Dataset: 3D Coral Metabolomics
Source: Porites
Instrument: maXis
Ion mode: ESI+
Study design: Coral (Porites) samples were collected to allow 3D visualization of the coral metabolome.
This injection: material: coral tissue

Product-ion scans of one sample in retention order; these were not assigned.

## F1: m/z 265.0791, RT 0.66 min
73.026 3
91.051 3
93.006 5
99.040 2
100.075 3
103.912 3
105.067 10
110.034 20
111.072 3
117.053 3
120.078 4
125.076 2
128.045 4
134.045 6
135.030 62
137.897 2
144.071 3
145.044 3
152.056 100
152.106 3
153.040 23
205.068 3

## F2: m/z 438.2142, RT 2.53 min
95.059 18
110.069 18
129.098 17
156.096 18
159.089 17
172.080 20
183.145 24
187.105 18
207.124 22
213.125 22
215.150 20
218.086 17
229.093 19
231.109 100
258.154 19
277.122 21
288.115 22
294.152 17
307.689 20
338.109 17
353.162 23
364.155 17

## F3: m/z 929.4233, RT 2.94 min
129.101 18
168.073 19
223.112 17
244.097 17
259.101 18
343.157 25
376.167 18
531.314 19
540.855 20
587.238 51
606.293 17
669.667 18
676.245 18
688.955 18
701.278 36
798.324 23
814.360 100
815.371 17
815.474 17
816.357 18
911.437 17
927.429 17

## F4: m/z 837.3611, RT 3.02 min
86.094 12
98.100 8
102.053 8
229.152 9
233.125 11
245.073 14
245.101 11
261.120 19
337.204 8
359.122 29
366.167 100
367.171 23
388.181 7
427.184 9
444.204 21
472.205 29
473.205 11
488.249 9
533.231 8
576.276 8
590.232 9
747.499 7

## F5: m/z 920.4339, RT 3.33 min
146.080 58
149.065 77
186.111 55
198.089 58
245.170 58
273.112 62
342.204 69
358.163 75
421.211 59
425.239 55
445.214 62
508.216 58
515.245 67
516.239 86
522.453 75
560.210 61
596.824 56
658.307 60
698.405 58
705.336 55
898.573 68
920.429 100

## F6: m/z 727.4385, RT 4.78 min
81.034 3
331.189 4
349.198 39
350.202 9
351.162 4
372.195 4
385.216 3
389.208 3
391.219 3
397.198 7
398.199 5
399.214 14
400.215 11
401.231 100
402.233 44
402.284 4
403.240 8
405.222 9
413.190 5
415.205 4
417.231 4
418.226 3

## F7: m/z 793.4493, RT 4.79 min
391.210 13
393.223 12
397.198 29
398.204 16
399.217 11
401.227 98
402.233 18
403.245 12
405.174 14
405.225 12
413.197 32
415.210 100
416.215 28
417.222 71
418.229 18
421.198 13
423.211 15
423.240 12
429.195 17
429.229 12
431.221 12
441.196 12

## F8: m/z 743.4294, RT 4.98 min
247.091 14
248.107 14
261.108 16
349.197 57
362.230 40
363.238 16
365.195 27
365.229 32
373.199 33
389.237 19
391.205 25
395.178 20
397.201 19
399.214 58
401.228 100
402.233 30
415.208 80
416.211 22
417.223 37
418.230 16
419.237 19
421.198 13

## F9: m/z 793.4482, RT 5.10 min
161.098 21
189.123 14
373.205 17
376.213 16
383.178 17
397.199 21
399.212 100
400.225 24
401.229 30
403.247 21
405.231 14
413.199 32
415.214 94
416.212 31
417.226 61
421.261 17
426.174 14
427.213 14
433.251 20
447.237 16
463.211 16
520.795 15

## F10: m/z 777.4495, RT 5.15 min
161.096 21
299.198 14
323.148 12
361.240 12
373.203 18
376.219 15
389.231 25
397.202 21
399.215 100
400.214 21
401.230 72
402.234 21
403.240 24
413.199 17
415.207 26
417.221 25
423.215 18
425.241 13
427.203 13
431.238 22
434.262 15
439.200 20

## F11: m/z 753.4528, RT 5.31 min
271.128 6
275.123 6
341.209 4
358.202 3
359.219 4
373.198 7
375.213 20
377.229 41
378.232 10
381.202 7
383.218 3
393.206 7
397.194 4
398.205 3
399.213 100
400.218 18
401.225 9
402.225 5
403.185 4
405.208 4
405.262 5
417.219 4

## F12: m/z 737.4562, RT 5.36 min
271.130 3
275.129 5
357.203 6
361.234 6
362.237 3
365.211 3
375.214 12
376.217 5
377.228 14
378.234 5
379.209 3
381.204 12
382.208 5
383.219 7
384.222 4
387.214 3
397.198 13
399.214 100
400.218 23
401.229 30
402.235 6
415.247 4

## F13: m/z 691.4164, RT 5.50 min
217.091 21
219.106 15
283.304 16
319.218 15
329.174 27
333.202 28
335.219 46
337.109 28
357.200 63
359.220 16
361.227 22
363.202 16
365.210 18
376.214 16
377.229 82
378.229 16
381.205 96
382.198 24
383.221 100
384.217 35
387.208 16
401.224 25

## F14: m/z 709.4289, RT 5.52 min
246.108 3
261.108 4
332.201 3
333.201 23
334.206 3
335.215 5
337.231 3
347.215 3
361.236 3
375.212 4
377.230 18
378.236 6
381.204 3
383.222 5
384.225 4
393.250 3
395.177 3
397.203 6
398.201 8
399.215 100
400.217 20
401.228 17

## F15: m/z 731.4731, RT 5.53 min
273.112 15
333.204 16
351.212 17
354.221 16
355.182 25
357.204 36
361.239 27
373.198 39
375.215 50
376.216 19
377.230 98
378.233 26
381.203 61
391.209 16
391.252 20
393.263 26
394.257 24
395.193 15
397.198 17
399.215 100
400.215 37
421.200 45

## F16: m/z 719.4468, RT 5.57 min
221.073 25
329.163 14
333.206 19
341.126 12
347.982 12
357.202 100
358.209 49
359.213 25
361.233 58
363.208 17
364.261 14
365.210 23
366.212 21
381.205 75
382.209 44
383.218 95
384.225 17
401.227 16
411.207 15
412.210 16
413.239 14
599.250 14

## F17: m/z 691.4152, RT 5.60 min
167.092 11
203.142 11
254.124 14
328.238 14
333.203 75
334.209 49
335.217 27
337.104 18
357.203 100
358.204 39
359.213 17
365.213 15
367.229 16
379.234 12
381.203 50
382.207 21
383.220 63
384.228 12
385.233 17
399.216 50
400.212 13
437.197 17

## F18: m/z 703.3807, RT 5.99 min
124.076 6
154.081 6
173.135 6
268.737 6
335.223 11
337.105 100
337.235 7
338.108 22
339.107 7
339.172 7
339.250 12
341.207 7
342.147 7
350.271 6
359.231 6
383.215 13
384.233 9
389.267 66
390.275 11
403.247 9
405.199 6
407.189 6

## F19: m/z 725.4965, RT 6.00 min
156.857 4
161.156 5
303.239 4
309.149 4
331.273 7
350.916 7
354.914 8
357.206 10
358.204 7
359.219 100
360.223 38
361.233 29
362.239 9
367.249 5
383.218 14
384.218 12
389.265 98
389.358 7
390.271 18
391.271 6
405.208 6
406.195 4

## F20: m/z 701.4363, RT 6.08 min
317.206 16
335.211 14
337.108 34
337.235 24
338.105 18
339.191 15
341.203 15
361.234 51
362.246 16
363.262 21
383.219 100
384.224 41
385.237 24
389.266 48
390.274 14
393.241 19
403.191 14
405.199 72
406.209 36
407.221 20
411.248 37
423.239 34

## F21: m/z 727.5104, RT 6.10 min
137.146 3
281.727 3
297.767 4
331.262 4
359.220 60
360.223 17
361.235 67
361.303 5
362.185 5
362.239 25
363.243 15
371.241 5
389.268 100
389.325 4
390.269 29
393.218 3
393.252 4
397.746 4
406.202 4
411.246 7
432.272 4
433.298 5

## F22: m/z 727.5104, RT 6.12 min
212.162 5
261.147 6
301.080 5
331.261 7
333.166 6
359.219 29
360.222 20
361.236 85
362.239 21
363.241 5
365.133 6
365.230 8
383.217 8
385.230 5
386.238 7
387.256 6
389.267 100
389.327 9
390.270 27
391.273 6
411.246 6
468.194 5

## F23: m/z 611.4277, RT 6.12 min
192.994 4
207.100 4
227.219 3
230.099 3
237.114 3
242.281 22
243.289 11
299.082 3
299.199 25
300.203 7
313.178 8
314.184 4
315.195 9
317.209 100
317.272 5
318.214 15
319.227 9
331.269 5
335.204 3
341.209 5
345.265 3
373.124 3

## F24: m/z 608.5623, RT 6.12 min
106.015 4
149.091 4
161.063 4
162.137 4
178.069 4
207.023 4
207.137 4
242.283 19
243.287 9
277.218 4
299.197 16
313.177 43
314.176 7
315.192 8
316.199 4
317.209 100
318.213 11
341.210 8
349.273 4
366.202 4
390.271 5
424.235 4

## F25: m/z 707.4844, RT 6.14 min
135.075 5
265.142 5
341.209 10
342.220 5
347.213 5
367.211 6
371.250 6
383.212 9
384.226 6
385.236 16
386.243 9
387.248 5
387.294 5
389.266 100
390.269 30
391.271 13
393.203 12
415.246 6
416.202 7
416.243 6
459.337 5
673.365 6

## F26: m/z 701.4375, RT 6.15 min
117.070 4
331.269 5
337.102 3
339.197 3
341.210 10
342.205 5
359.211 3
361.234 13
362.246 6
363.194 8
381.204 14
383.219 100
383.310 3
384.222 32
385.234 43
386.234 7
387.252 3
389.268 3
405.203 9
406.205 5
407.223 5
411.228 4

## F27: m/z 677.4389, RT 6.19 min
225.099 4
315.196 4
317.206 13
318.212 4
321.155 4
339.182 7
341.208 16
342.214 6
357.188 4
358.183 4
359.217 21
360.215 5
361.235 33
362.238 9
363.195 5
380.191 4
381.202 11
382.212 4
383.219 100
384.221 29
385.234 37
386.241 10

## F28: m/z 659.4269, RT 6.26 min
121.100 3
177.131 4
197.077 4
199.100 3
202.109 4
315.192 5
316.192 4
323.193 15
324.198 5
337.106 13
338.104 12
339.190 28
340.197 13
341.208 100
342.215 24
343.224 14
344.231 4
347.221 4
363.190 9
367.225 4
370.206 4
371.214 5

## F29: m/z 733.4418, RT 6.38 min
229.050 2
247.107 3
291.065 3
343.220 3
349.208 3
357.877 2
365.197 2
366.209 2
367.225 7
368.244 2
371.219 3
387.251 32
388.255 9
389.208 100
389.261 11
390.210 25
390.257 3
391.216 6

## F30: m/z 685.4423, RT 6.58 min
104.106 3
149.096 3
173.136 3
201.122 4
270.163 3
304.365 3
337.103 6
338.107 4
339.196 3
341.208 62
342.213 16
343.223 24
344.226 6
349.213 19
350.213 6
359.300 3
365.208 44
366.209 8
367.224 100
368.228 16
368.316 3
369.237 6

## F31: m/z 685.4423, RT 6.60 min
104.031 3
280.879 4
325.217 6
337.103 5
338.104 4
339.194 7
341.209 26
343.223 19
344.230 7
345.239 7
349.215 17
362.222 3
363.187 4
365.144 3
365.210 7
366.209 3
367.224 100
368.230 17
369.238 13
379.219 5
389.206 7
390.206 4

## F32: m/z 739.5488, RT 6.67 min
169.020 10
187.134 10
205.125 8
314.776 8
360.828 10
362.824 10
364.825 13
367.774 9
369.777 15
370.241 13
389.260 8
391.218 13
397.234 16
398.233 9
401.146 8
417.298 100
417.355 10
418.299 33
437.180 9
447.302 8
461.247 10
737.472 9

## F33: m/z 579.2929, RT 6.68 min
126.077 17
131.080 14
132.043 22
153.130 14
203.176 14
207.191 15
233.075 20
277.180 13
281.163 13
297.143 14
301.138 100
307.152 13
308.178 13
337.143 12
339.186 13
345.239 13
366.210 14
392.230 13
426.346 17
427.151 15
438.911 13
544.345 13

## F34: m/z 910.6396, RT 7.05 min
137.058 7
247.243 8
259.243 5
277.261 6
345.243 7
365.285 5
383.289 12
399.289 6
401.305 45
402.308 15
411.289 7
429.299 100
430.303 38
431.306 7
447.304 10
459.283 9
460.296 5
461.295 5
464.337 66
465.341 17
466.337 7
469.293 68

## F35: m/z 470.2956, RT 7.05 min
109.065 51
110.073 43
135.118 55
147.081 69
165.130 44
173.101 44
197.135 69
219.139 44
225.126 42
235.119 56
243.138 56
247.235 46
299.209 45
327.310 69
339.322 42
349.288 62
356.301 56
383.307 49
388.315 64
402.170 42
429.310 59
470.297 100

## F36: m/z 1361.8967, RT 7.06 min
469.292 100
470.296 23
471.298 6
915.590 12
916.597 3

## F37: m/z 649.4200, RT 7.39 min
100.918 8
104.105 24
125.130 9
137.134 8
176.059 8
181.044 8
254.149 7
254.200 8
277.137 7
278.224 10
337.095 7
345.202 9
345.993 8
347.099 9
347.194 100
348.198 32
348.256 7
459.273 7
473.303 18
532.379 14
533.376 12
583.357 7

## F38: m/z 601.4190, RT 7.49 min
140.064 8
151.076 8
189.078 8
210.079 10
230.089 10
239.070 8
239.153 8
255.107 8
293.181 8
322.180 8
323.194 100
324.203 26
333.190 9
335.189 8
368.728 8
371.175 10
393.184 8
428.192 9
429.236 9
473.330 8
481.263 9
582.257 8

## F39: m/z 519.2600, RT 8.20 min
123.037 7
130.167 9
151.115 8
175.108 8
181.001 6
195.109 8
207.091 8
246.866 7
253.158 7
279.345 6
288.077 7
297.135 7
304.819 7
308.118 8
338.132 8
384.739 6
429.277 8
466.315 8
477.304 8
484.295 8
517.316 7
519.259 100

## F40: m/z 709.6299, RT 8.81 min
179.039 3
365.302 19
366.309 5
367.318 100
367.364 4
368.319 18
369.323 4

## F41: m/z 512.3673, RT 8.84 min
48.964 8
82.023 8
99.042 10
104.104 11
109.000 9
109.102 9
115.044 8
151.012 46
154.062 9
166.081 8
167.043 40
167.079 10
167.820 8
168.037 100
169.036 9
184.072 10
191.071 7
196.865 8
228.921 11
367.320 30
368.358 8
454.205 7

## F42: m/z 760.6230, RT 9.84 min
156.917 13
196.138 15
214.240 16
233.184 15
246.087 13
285.019 13
312.780 19
313.272 14
320.954 13
372.740 19
374.729 18
432.695 18
436.681 27
438.685 13
486.659 15
487.686 13
488.654 21
489.708 19
490.652 100
540.641 14
546.610 22
548.613 44

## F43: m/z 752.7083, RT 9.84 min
80.946 25
207.827 14
254.820 26
265.138 14
287.272 16
371.777 20
372.740 25
374.738 26
376.734 23
427.735 22
428.698 23
430.695 100
431.734 16
432.694 73
434.690 34
436.688 17
478.856 15
481.698 22
483.711 36
485.699 34
487.687 41
490.651 20

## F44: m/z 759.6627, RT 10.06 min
254.820 29
256.820 30
258.811 21
316.787 19
370.747 19
372.741 34
380.796 20
428.702 33
430.702 38
432.695 24
434.693 32
436.689 33
486.654 31
488.660 64
489.685 21
490.654 100
543.643 29
544.611 41
546.615 70
548.614 28
550.613 22
726.836 19

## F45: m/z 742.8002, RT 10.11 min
196.861 29
312.784 65
314.778 53
316.777 26
362.827 37
365.785 69
366.824 28
367.785 71
369.782 86
370.742 51
371.775 42
372.736 100
374.738 50
420.786 43
422.786 51
424.773 29
425.746 45
428.703 33
473.788 29
475.796 25
477.786 44
510.949 26

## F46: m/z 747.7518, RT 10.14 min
196.861 15
198.863 15
256.816 17
314.773 15
369.779 26
370.742 45
371.775 15
372.738 100
374.736 53
376.731 24
422.769 24
425.740 34
427.735 61
428.700 64
429.735 16
430.695 69
432.695 37
478.740 24
480.738 17
482.740 21
485.709 15
486.661 15

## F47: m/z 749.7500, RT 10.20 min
97.066 17
254.823 21
256.816 27
371.777 28
372.738 72
374.739 100
376.732 27
425.745 19
426.772 19
427.741 61
428.698 70
429.735 42
430.700 81
432.694 68
434.692 35
478.740 21
480.736 30
481.287 17
482.738 18
483.701 23
485.701 28
488.662 18

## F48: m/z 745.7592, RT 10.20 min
196.864 23
254.825 20
256.821 41
309.827 23
316.777 19
364.824 23
367.783 50
369.777 27
370.741 74
371.777 35
372.738 100
374.738 49
422.788 27
424.777 25
425.744 53
426.772 25
427.739 44
428.697 31
429.750 26
430.695 39
477.778 27
478.743 26

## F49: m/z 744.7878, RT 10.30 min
111.091 14
256.822 20
314.779 41
317.991 16
365.783 26
366.825 14
367.783 75
369.781 86
370.745 69
371.778 63
372.737 100
374.738 44
384.820 15
422.788 21
423.741 23
425.740 36
427.734 40
428.704 29
429.736 19
473.785 28
476.756 15
478.743 42

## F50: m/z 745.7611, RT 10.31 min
254.824 44
256.821 23
312.799 24
314.780 29
367.782 23
369.783 84
370.745 74
371.777 45
372.739 100
374.737 66
420.784 28
422.785 21
423.746 25
424.781 28
425.743 42
427.740 48
428.699 32
429.746 37
430.698 61
432.696 26
477.779 21
478.749 32

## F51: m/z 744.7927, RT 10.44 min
198.862 19
256.822 43
311.815 25
314.777 25
316.780 23
364.825 19
365.784 40
367.784 38
369.778 60
370.738 58
371.772 26
372.738 100
374.741 33
418.793 19
422.779 35
423.740 27
424.776 42
425.740 58
427.735 31
475.783 17
477.773 23
478.742 21

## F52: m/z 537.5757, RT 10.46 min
82.943 34
103.054 29
177.128 28
206.884 29
207.022 37
233.017 32
233.955 29
282.278 100
282.316 27
284.290 44
285.300 29
310.849 28
321.135 32
354.365 30
387.132 30
395.154 28
395.186 34
405.185 29
459.361 27
481.259 75
495.332 33
537.581 71

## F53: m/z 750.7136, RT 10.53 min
254.821 14
256.824 13
258.812 11
314.783 12
370.742 14
371.781 10
372.736 44
374.733 39
376.734 41
425.742 14
427.738 23
428.697 21
429.742 12
430.695 100
432.694 85
432.741 11
434.688 29
481.699 10
483.694 13
485.690 19
486.659 16
487.684 11

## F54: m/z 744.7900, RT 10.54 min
254.821 52
256.816 40
313.821 28
316.760 25
364.831 25
367.779 100
368.819 32
369.777 87
370.739 62
371.775 50
372.737 99
374.729 69
376.729 46
422.779 48
425.739 72
427.744 54
428.697 40
430.693 50
475.786 27
477.780 27
478.741 42
480.745 28

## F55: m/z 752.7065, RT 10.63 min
254.823 30
256.818 17
258.813 17
372.735 23
373.774 15
374.735 37
376.727 16
425.726 16
427.738 18
428.697 39
429.738 21
430.701 74
432.694 100
434.690 43
482.733 21
483.696 27
485.699 51
486.654 36
487.693 15
488.655 75
490.652 31
536.686 16

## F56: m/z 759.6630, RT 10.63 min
254.823 33
256.820 38
258.814 28
372.739 31
374.735 21
376.739 23
383.770 19
388.710 19
430.697 32
432.698 70
434.688 31
436.684 19
488.654 36
489.679 22
490.652 100
492.653 82
494.651 23
544.617 24
546.614 39
548.608 63
550.604 19
587.544 31

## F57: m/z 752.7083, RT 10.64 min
168.039 10
254.821 19
258.816 11
312.779 15
372.738 32
374.734 38
376.732 52
427.733 16
428.704 34
429.745 17
430.696 77
432.691 100
434.407 10
434.689 40
480.740 13
483.697 13
485.696 16
486.657 39
487.701 10
488.654 43
490.655 36
492.653 11

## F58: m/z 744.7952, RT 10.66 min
107.969 14
312.777 16
314.778 14
318.766 23
367.784 41
369.779 59
370.741 100
371.778 18
372.739 55
374.737 46
376.734 17
420.782 24
422.780 28
423.745 19
424.775 26
425.743 56
427.739 39
428.696 19
475.790 21
478.748 14
480.735 22
483.697 16

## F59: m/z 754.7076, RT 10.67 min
254.826 34
256.818 27
349.251 12
370.740 20
372.741 21
374.737 38
376.732 15
427.738 15
428.693 22
429.728 13
430.694 100
431.736 13
432.695 94
434.694 54
436.683 21
483.696 16
485.698 38
486.663 28
487.691 26
488.655 72
490.655 63
544.614 20

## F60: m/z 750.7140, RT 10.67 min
244.843 16
254.825 13
254.830 13
256.818 16
367.787 13
370.740 18
372.741 50
374.733 46
376.736 22
402.170 13
425.738 28
427.744 26
428.698 68
429.740 29
430.696 100
431.728 18
432.695 93
483.701 14
485.696 17
486.659 18
488.660 17
490.656 12

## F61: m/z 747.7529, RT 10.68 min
254.823 19
256.817 22
367.776 28
369.778 40
370.743 72
371.775 27
372.739 100
374.735 94
376.733 25
378.725 20
423.746 18
424.784 35
425.738 40
426.775 26
427.739 49
428.697 49
430.695 52
432.692 51
478.748 16
480.740 25
483.703 34
533.746 18

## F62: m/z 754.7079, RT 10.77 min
254.825 21
256.823 17
316.777 15
370.742 16
372.742 14
374.733 44
376.734 16
428.707 13
430.699 39
432.691 100
434.690 54
436.688 20
483.701 13
485.702 32
486.655 30
487.697 16
488.653 59
489.688 24
490.652 42
492.654 17
544.619 14
546.612 12

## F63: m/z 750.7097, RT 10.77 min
254.821 36
256.817 39
314.773 13
370.741 23
371.775 14
372.741 53
374.731 35
376.733 18
425.739 14
427.739 15
428.700 34
429.740 21
430.696 100
430.764 15
432.692 79
434.695 40
480.744 19
482.736 17
483.698 21
485.700 33
486.662 41
488.652 58
